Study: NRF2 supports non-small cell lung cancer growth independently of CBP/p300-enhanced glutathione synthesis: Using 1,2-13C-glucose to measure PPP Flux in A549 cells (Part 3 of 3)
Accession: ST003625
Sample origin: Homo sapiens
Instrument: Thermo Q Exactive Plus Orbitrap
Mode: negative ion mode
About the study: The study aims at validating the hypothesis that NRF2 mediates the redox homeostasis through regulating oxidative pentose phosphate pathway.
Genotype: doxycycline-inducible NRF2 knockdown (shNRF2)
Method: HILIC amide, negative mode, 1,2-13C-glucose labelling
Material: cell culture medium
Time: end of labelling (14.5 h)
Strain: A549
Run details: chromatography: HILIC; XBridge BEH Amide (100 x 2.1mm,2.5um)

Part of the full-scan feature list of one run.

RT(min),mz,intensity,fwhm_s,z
6.51,94.979,1.2e6,5,-
6.52,125.899,1.8e5,1,-
6.53,137.026,9.1e4,10,-
6.53,172.964,7.0e4,5,-
6.54,136.990,4.8e5,64,-
6.55,154.938,9.6e4,4,-
6.55,137.026,7.2e4,1,-
6.56,383.317,1.1e5,6,-
6.56,339.327,7.3e4,6,-
6.57,217.106,7.0e4,5,-
6.57,125.899,1.9e5,4,-
6.57,217.011,1.6e5,9,-
6.57,137.026,8.6e4,7,-
6.58,116.933,3.6e5,14,-
6.58,155.063,1.0e5,6,-
6.58,116.968,7.2e4,6,-
6.59,76.969,1.2e5,4,-
6.61,125.899,1.9e5,2,-
6.61,384.389,6.9e4,3,-
6.63,125.899,1.7e5,1,-
6.63,172.884,6.9e4,8,-
6.64,172.964,7.4e4,47,-
6.65,172.949,7.0e4,16,-
6.68,125.899,2.1e5,5,-
6.68,60.019,2.2e5,3,-
6.68,60.001,1.5e5,7,-
6.69,76.969,1.2e5,7,-
6.72,377.062,1.8e5,3,-
6.72,155.063,9.7e4,10,-
6.74,94.979,1.2e6,4,1
6.74,117.927,1.1e6,8,-
6.74,137.026,9.8e4,2,-
6.76,117.927,1.1e6,9,-
6.76,169.876,9.4e4,11,-
6.76,154.940,7.1e4,2,-
6.77,125.899,1.8e5,4,-
6.78,116.968,8.1e4,9,-
6.80,125.899,1.4e5,2,-
6.81,383.317,8.7e4,2,-
6.81,365.556,8.0e4,4,-
